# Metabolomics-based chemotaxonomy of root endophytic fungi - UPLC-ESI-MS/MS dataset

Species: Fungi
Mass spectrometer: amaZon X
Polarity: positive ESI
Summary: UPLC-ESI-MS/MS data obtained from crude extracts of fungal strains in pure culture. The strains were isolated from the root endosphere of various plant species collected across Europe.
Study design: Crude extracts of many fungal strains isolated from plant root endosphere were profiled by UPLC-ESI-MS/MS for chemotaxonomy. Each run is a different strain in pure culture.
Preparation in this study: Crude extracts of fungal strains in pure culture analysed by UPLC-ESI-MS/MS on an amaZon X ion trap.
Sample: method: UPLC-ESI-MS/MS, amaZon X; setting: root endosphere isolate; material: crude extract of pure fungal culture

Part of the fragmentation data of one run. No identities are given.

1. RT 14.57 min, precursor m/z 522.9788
dominant (above 70% of base peak): 298.3687. major (30-70%): 270.3047. minor (10-30%): 271.2083. trace (below 10%): 244.0952; 268.2653; 272.1981; 283.0864; 290.9329; 296.2393; 297.0470; 351.1288; 407.2251; 460.1434; 463.3000; 465.3965; 477.3216; 503.2861; 505.3834.

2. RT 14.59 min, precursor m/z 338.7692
dominant (above 70% of base peak): 303.2564; 321.2905. minor (10-30%): 163.1211; 319.1523. trace (below 10%): 109.1138; 111.1334; 135.1035; 139.1343; 149.1622; 155.1118; 161.1301; 173.0961; 177.1615; 191.1866; 193.1897; 198.2044; 212.2070; 215.1708; 215.9595; 220.1702; 226.9456; 229.0956; 233.0804; 247.0649; 251.2196; 269.1774; 275.1783; 279.1396; 280.0966; 292.8812; 294.1140; 296.2719; 304.3026; 305.1683; 320.3740; 322.2039.

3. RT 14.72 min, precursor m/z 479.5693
dominant (above 70% of base peak): 197.1028. major (30-70%): 239.2174; 349.1362; 433.2279; 435.2942; 461.2112; 462.3060; 463.2629. minor (10-30%): 151.1617; 177.0153; 194.9855; 243.8978; 268.2255; 301.0237; 307.1377; 323.1530; 329.2962; 335.3292; 339.1052; 341.2880; 351.1359; 362.3313; 419.0897; 421.1497; 434.1611; 435.0145; 435.5139; 436.1792; 442.4184; 451.2831; 457.6653; 458.3297; 459.1100; 460.2086; 460.5110; 461.5088.

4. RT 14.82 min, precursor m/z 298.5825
dominant (above 70% of base peak): 261.1705; 269.2408. major (30-70%): 186.2127. minor (10-30%): 135.0825; 253.2096.

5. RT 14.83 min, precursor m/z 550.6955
dominant (above 70% of base peak): 298.3710. major (30-70%): 535.3714. minor (10-30%): 299.3319. trace (below 10%): 296.2941; 534.4534.

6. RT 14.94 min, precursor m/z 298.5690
dominant (above 70% of base peak): 255.2726; 270.3199. major (30-70%): 171.1779; 179.0845; 251.0752; 282.3026.

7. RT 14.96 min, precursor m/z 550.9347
dominant (above 70% of base peak): 298.3343. minor (10-30%): 299.3600; 465.1617; 505.3794; 535.3217. trace (below 10%): 287.1310; 295.2679; 296.3435; 343.1763; 393.1620; 419.2539; 425.1472; 461.3288; 463.3227; 466.2260; 477.3993; 489.3677; 506.4007; 531.2708; 532.3342; 545.3636; 548.5298.

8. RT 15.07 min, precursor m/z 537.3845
dominant (above 70% of base peak): 255.1154. major (30-70%): 497.2606. minor (10-30%): 212.9970; 256.1753; 477.2462; 479.4073; 491.3010; 519.2980; 521.2845; 535.3495. trace (below 10%): 197.1244; 225.0598; 284.1790; 287.0962; 297.1917; 333.1019; 367.1582; 383.3324; 396.1636; 405.3200; 422.9073; 425.3432; 435.2936; 447.2904; 463.2037; 464.2452; 465.2133; 471.3475; 476.4109; 492.3697; 493.1018; 515.4775; 517.1704; 518.3685; 527.1472; 535.5835.

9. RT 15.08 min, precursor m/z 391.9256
dominant (above 70% of base peak): 265.1419; 266.1217. major (30-70%): 173.0786; 267.1493; 268.1367. minor (10-30%): 148.9771; 211.1302; 225.0950; 237.1283; 307.1885; 321.1902. trace (below 10%): 119.0377; 125.1480; 145.0817; 147.1343; 167.0169; 171.1161; 195.0971; 223.0858; 229.1606; 239.0402; 249.1514; 251.1332; 252.0484; 269.1642; 278.8923; 292.2894; 293.0458; 295.0832; 296.2092; 303.1571; 323.0757; 335.1664; 349.4124; 372.1060; 373.2674.

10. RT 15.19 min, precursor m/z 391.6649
dominant (above 70% of base peak): 149.0037; 265.1739; 331.0955. major (30-70%): 266.1510; 267.1525; 279.1371; 372.2965. minor (10-30%): 155.1780; 166.9733; 191.1043; 194.9966; 213.1170; 222.9700; 235.0771; 237.1516; 254.9626; 260.3072; 264.0597; 271.0029; 275.1579; 278.8651; 281.1400; 304.1473; 307.2586; 314.2629; 322.7735; 332.1343; 333.0667; 344.0789; 345.0920; 346.3390; 348.2001; 364.3033; 373.0693; 374.2231; 375.1713.

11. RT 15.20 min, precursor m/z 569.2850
dominant (above 70% of base peak): 313.1972. minor (10-30%): 255.1410; 271.0866; 314.1859. trace (below 10%): 272.2111; 311.1261; 312.2385; 315.2720; 371.2100; 457.0471; 513.1395; 535.3546; 536.3562; 552.5221; 553.3184.

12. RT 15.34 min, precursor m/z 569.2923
dominant (above 70% of base peak): 313.1351; 371.1538. major (30-70%): 255.1713; 513.1985; 535.3185; 551.3709; 553.2249. minor (10-30%): 257.0076; 271.0594; 283.1433; 284.2982; 311.1778; 314.1966; 326.1802; 369.2152; 402.0400; 413.1925; 423.2287; 427.3376; 429.2316; 435.2802; 437.1115; 439.2970; 457.0928; 465.2736; 469.2757; 495.1812; 505.2765; 521.2964; 523.2945; 549.2961; 550.2362; 552.4083; 553.4426; 567.3477. trace (below 10%): 458.0757.

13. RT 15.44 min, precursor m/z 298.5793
dominant (above 70% of base peak): 179.0921; 256.2094; 279.2371. major (30-70%): 186.2101; 270.3029; 271.2718; 282.3034. minor (10-30%): 132.0771; 227.1154; 268.2716; 296.2674. trace (below 10%): 153.1667.

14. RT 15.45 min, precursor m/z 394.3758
dominant (above 70% of base peak): 268.1726. major (30-70%): 269.1497. minor (10-30%): 134.1124; 267.1574; 323.2318; 335.1998. trace (below 10%): 199.0973; 211.1138; 251.1394; 265.1968; 270.1444; 283.2004; 309.1550; 336.2480; 375.2597.

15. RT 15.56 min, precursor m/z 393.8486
dominant (above 70% of base peak): 268.1669. major (30-70%): 269.1513. minor (10-30%): 267.1456; 335.2307. trace (below 10%): 199.0903; 211.0991; 225.1325; 249.0975; 265.1905; 270.1351; 375.3247.

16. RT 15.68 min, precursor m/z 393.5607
dominant (above 70% of base peak): 268.1505. major (30-70%): 269.1375. minor (10-30%): 267.1539; 335.2169. trace (below 10%): 134.0194; 171.0628; 199.1342; 211.0916; 213.1077; 225.1338; 251.2070; 270.1849; 283.2245; 309.1379; 322.3065; 375.3533; 377.2544.

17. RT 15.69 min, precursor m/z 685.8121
dominant (above 70% of base peak): 429.2262; 431.1508; 489.3516; 515.2653; 615.4449; 683.4822. major (30-70%): 329.1309; 531.3661; 611.2825; 616.3187; 616.6622; 617.5408; 633.8033; 685.8048. minor (10-30%): 271.1468; 373.3347; 399.2094; 417.1170; 428.9098; 431.4081; 433.7718; 472.2406; 487.3663; 495.2721; 514.2272; 555.2093; 557.1780; 601.3966; 612.4199; 613.1157; 626.5165; 628.2734; 639.5845; 667.5605; 668.4471; 669.4925.

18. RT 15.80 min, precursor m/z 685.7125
dominant (above 70% of base peak): 429.2736. major (30-70%): 371.2163; 683.3405. minor (10-30%): 329.2107; 372.1281; 387.1519; 430.2631; 611.3093; 615.3929; 616.4297; 617.4395. trace (below 10%): 313.1717; 330.2141; 388.1405; 405.2364; 427.2886; 429.9200; 431.2555; 513.2513; 515.3011; 529.2203; 543.3304; 612.2761; 613.3137; 615.0381; 625.3300; 627.3039; 639.4193; 640.3091; 647.3969; 649.3009; 662.9618; 665.3925; 669.3271; 681.3896; 683.5144.

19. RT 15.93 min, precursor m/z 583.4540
dominant (above 70% of base peak): 443.3797. minor (10-30%): 371.2218; 444.3233; 566.3998. trace (below 10%): 199.1438; 219.2701; 283.1533; 287.1433; 329.1697; 331.1127; 333.2941; 351.0938; 355.1774; 357.0249; 411.2918; 415.0504; 445.3145; 514.2598; 515.3467; 523.4138; 533.3517; 536.2487; 537.2845; 539.0963; 549.4356; 564.5011; 565.2584; 567.4813.

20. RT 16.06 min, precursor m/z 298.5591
dominant (above 70% of base peak): 253.0236; 268.2990. major (30-70%): 158.1777; 244.0843; 255.1230. minor (10-30%): 207.0822; 235.1157; 253.2899; 253.8031; 279.0218; 280.1163. trace (below 10%): 282.1120.

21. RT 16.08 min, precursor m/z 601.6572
dominant (above 70% of base peak): 349.1612. minor (10-30%): 350.1399; 415.2019; 599.3954. trace (below 10%): 321.1729; 345.2427; 350.2955; 361.1780; 433.2917; 459.2406; 475.2472; 529.3356; 533.4546; 546.3770; 565.3177; 583.1540; 583.3431; 584.2115.

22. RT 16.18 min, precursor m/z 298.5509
dominant (above 70% of base peak): 263.1158. major (30-70%): 252.8656; 270.3349; 279.2720; 282.2719. minor (10-30%): 193.1445; 251.0231; 268.2711. trace (below 10%): 131.0172; 138.9859; 216.0179.

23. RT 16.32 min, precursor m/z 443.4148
dominant (above 70% of base peak): 261.0496; 399.1062. major (30-70%): 240.8786; 247.1636; 263.2520; 271.2391; 301.1104; 309.2001; 311.2552; 315.0986; 321.1331; 371.1195; 382.2696; 385.3493; 386.4543; 397.2031; 423.2857; 425.2839; 426.3125; 427.2254; 441.3496. minor (10-30%): 171.0559; 175.0304; 189.9442; 215.0893; 298.2150; 306.7937; 317.1654; 324.2546; 367.4008; 368.1623; 381.2542; 384.3951; 395.2939; 396.8093; 398.1463.

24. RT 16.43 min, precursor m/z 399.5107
dominant (above 70% of base peak): 299.0208; 311.3325. major (30-70%): 199.0036. minor (10-30%): 133.1036; 147.0383; 147.9271; 151.0966; 164.0785; 217.0592; 240.2138; 244.1119; 261.0534; 296.2381; 297.1961; 298.2702; 300.1552; 314.1896; 327.1874; 331.1081; 340.0043; 341.2179; 343.2283; 355.0740; 380.1974; 380.4273; 381.1649; 382.2715; 382.4662; 397.2942. trace (below 10%): 117.0047; 231.0530; 246.2266; 287.0531; 336.1779; 342.2269; 353.3249.

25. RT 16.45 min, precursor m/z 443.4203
dominant (above 70% of base peak): 261.0723; 385.2148. major (30-70%): 311.2396; 383.2775; 397.2406; 399.1498; 441.2755. minor (10-30%): 165.1449; 180.9905; 189.0981; 203.0461; 204.0529; 209.0859; 216.0561; 217.0591; 240.9810; 253.0957; 271.0748; 273.1425; 279.2388; 297.0529; 306.8451; 312.2828; 313.0806; 330.0747; 345.1562; 357.2875; 367.4197; 368.2517; 385.3528; 387.1653; 408.9282; 424.1677; 425.1856; 425.3506; 427.3672.

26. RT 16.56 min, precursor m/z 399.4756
dominant (above 70% of base peak): 299.1009. major (30-70%): 147.0400; 199.0664; 311.3069. minor (10-30%): 193.0216; 217.0353; 228.2073; 259.0814; 261.8722; 296.2000; 300.1299; 339.0345; 341.1119; 343.3283; 352.1633; 355.2149; 379.9538; 381.2721. trace (below 10%): 157.0130; 164.1396; 229.0532; 243.0790; 244.0844; 273.0477; 283.2391; 310.3640; 312.7478; 357.0553; 364.3343; 373.3365; 376.8716; 379.2434; 382.2106; 382.3948; 384.3031; 387.8032.

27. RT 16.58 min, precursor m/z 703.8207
dominant (above 70% of base peak): 419.1255; 569.3376. major (30-70%): 570.3223. minor (10-30%): 263.0551; 285.0848; 420.0605. trace (below 10%): 232.2406; 264.0963; 271.2097; 420.4374; 435.2940; 443.2091; 489.1479; 503.2448; 514.4283; 531.2724; 558.3358; 566.8893; 571.2257; 577.3259; 578.2133; 617.3654; 620.2736; 621.4279; 656.5267; 660.1156; 663.2410; 676.5219; 679.3031; 685.2488; 685.6114; 686.8349; 687.2499.

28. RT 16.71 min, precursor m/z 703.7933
dominant (above 70% of base peak): 419.0576; 569.3571. major (30-70%): 350.1638; 419.2241; 477.2575; 503.1799; 515.3241; 561.8037; 577.2662; 578.3543; 657.2640; 657.6887; 685.4982. minor (10-30%): 232.1177; 366.1779; 397.0244; 417.1469; 424.3969; 463.1159; 489.3343; 530.1548; 537.1906; 544.8660; 561.3656; 566.5471; 575.9596; 585.1472; 618.1155; 635.9927; 636.8654; 639.6859; 666.4708; 667.2167; 667.4573; 672.4654; 701.6323.

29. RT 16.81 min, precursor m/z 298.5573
dominant (above 70% of base peak): 270.2714. major (30-70%): 129.1464; 195.0531; 252.9916; 279.1855. minor (10-30%): 125.0219; 239.0821; 268.2708.

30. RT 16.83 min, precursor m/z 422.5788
dominant (above 70% of base peak): 336.2496. major (30-70%): 337.2558. minor (10-30%): 134.1137; 148.1117; 350.2691. trace (below 10%): 296.2539; 322.2088; 323.2407; 338.2067; 351.2448; 377.2545.

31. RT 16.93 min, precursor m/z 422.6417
dominant (above 70% of base peak): 336.2426. major (30-70%): 337.2385. minor (10-30%): 148.1184; 350.2722. trace (below 10%): 134.1348; 195.1058; 321.1266; 322.2332; 338.2464; 351.2629; 352.2663; 377.2613.

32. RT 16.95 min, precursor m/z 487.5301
dominant (above 70% of base peak): 305.1340; 485.3726. major (30-70%): 264.1490; 429.3203; 441.3496; 443.2875; 471.2870. minor (10-30%): 163.0965; 171.0665; 229.0067; 247.1165; 259.0085; 260.1837; 261.1103; 278.1381; 367.2686; 369.2776; 371.2664; 374.0955; 385.2146; 401.2791; 407.2305; 413.2576; 426.1925; 428.2706; 431.3022; 440.1959; 445.1723; 468.3145; 469.3063; 470.2082. trace (below 10%): 314.8839; 383.2037; 415.3944; 426.3964; 467.9927.

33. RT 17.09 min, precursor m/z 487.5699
dominant (above 70% of base peak): 305.1084; 429.3618; 471.2743; 485.2163. major (30-70%): 264.0425; 315.1653; 441.3079; 469.2379; 470.2929; 485.3729. minor (10-30%): 161.0624; 187.8988; 215.2095; 244.2603; 274.9653; 287.0838; 328.6780; 335.1638; 343.1686; 357.1686; 360.3609; 367.3003; 415.1731; 426.4029; 427.3451; 430.2739; 431.2634; 436.2716; 439.2557; 441.0577; 443.3349; 449.4905; 467.4084; 468.2442; 468.4594; 476.7123.

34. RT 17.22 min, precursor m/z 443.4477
dominant (above 70% of base peak): 261.0363; 385.2334; 399.1610. major (30-70%): 309.2515; 311.1932; 315.2279; 397.2816; 423.2789; 425.2692; 426.3631. minor (10-30%): 145.0654; 157.0902; 185.1499; 247.1018; 262.1250; 268.2412; 269.1677; 273.0511; 274.9670; 302.0225; 306.7992; 325.2069; 337.2247; 355.1824; 357.2978; 367.2570; 371.2155; 373.1854; 382.2600; 383.1566; 386.1263; 415.1512; 423.4952; 424.2419; 427.2614; 441.3715.

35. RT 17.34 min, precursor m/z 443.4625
dominant (above 70% of base peak): 261.0128; 385.2943; 399.2323. major (30-70%): 271.1297; 311.3312; 357.1311; 441.3021. minor (10-30%): 133.1213; 159.0517; 185.0663; 203.0346; 215.1104; 245.0942; 255.1030; 259.0562; 291.2940; 292.1780; 295.3277; 306.8131; 313.1841; 315.1092; 325.3552; 337.1469; 371.2712; 372.3801; 382.2903; 383.2729; 384.2228; 396.4325; 397.2552; 398.1768; 400.2045; 424.1737; 424.4167; 427.0842; 427.3888.

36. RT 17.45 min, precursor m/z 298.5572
dominant (above 70% of base peak): 251.0697. major (30-70%): 123.9892; 269.2091. minor (10-30%): 226.0852.

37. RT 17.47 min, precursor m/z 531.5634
dominant (above 70% of base peak): 349.1059. major (30-70%): 429.2156; 463.8323; 473.2278; 474.3588; 485.1860; 512.2654; 513.2970; 515.1603. minor (10-30%): 207.0878; 276.2261; 311.2407; 317.3209; 327.1141; 357.3972; 362.8380; 389.1044; 393.8132; 396.9679; 403.0657; 408.0851; 411.2988; 445.2110; 446.7611; 461.8515; 469.2036; 475.3047; 483.3201; 484.3215; 487.1848; 498.2563; 500.5064; 511.5055; 514.4640; 515.3951; 529.3777.

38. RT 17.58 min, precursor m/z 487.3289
dominant (above 70% of base peak): 305.1631; 429.2964; 485.2959. major (30-70%): 229.0837; 264.1345; 367.2454; 418.8415; 441.2663; 445.2215; 469.1510; 470.3867; 471.1943. minor (10-30%): 217.0962; 218.2483; 235.1774; 245.0388; 271.1177; 275.0120; 315.0625; 339.3052; 352.8658; 407.2184; 411.2844; 425.2128; 428.0870; 431.3211; 437.3478; 439.3411; 442.1826; 444.2371; 449.2658; 454.0845; 455.1813; 457.6538; 468.4430; 470.1246.

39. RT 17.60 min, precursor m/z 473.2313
dominant (above 70% of base peak): 415.2061. major (30-70%): 172.1181; 289.0355; 305.1811; 330.1938; 423.3879; 454.2694; 471.2397. minor (10-30%): 231.0971; 241.1894; 264.2116; 329.2223; 330.6783; 331.1465; 341.1609; 359.1664; 373.1131; 387.1840; 397.3333; 402.1978; 404.6851; 405.8242; 410.4604; 411.2059; 412.0730; 413.2177; 417.2584; 422.2392; 425.3620; 427.2483; 429.2328; 430.3004; 436.2678; 442.1156; 455.2871; 457.1729.

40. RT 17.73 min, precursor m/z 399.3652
dominant (above 70% of base peak): 299.1741. major (30-70%): 199.0374; 296.3254; 311.2724; 341.2614; 379.3058; 382.3257. minor (10-30%): 121.0528; 147.0389; 164.1744; 217.0105; 256.2661; 271.2094; 283.0527; 300.9708; 314.6691; 315.1630; 317.1078; 335.6968; 351.0423; 352.1693; 353.3724; 358.2544; 369.7099; 375.2666; 376.1992; 380.3169; 380.9885; 395.7903; 397.3207. trace (below 10%): 168.0951; 240.1780; 319.0674; 367.1441; 378.1820; 381.2140.
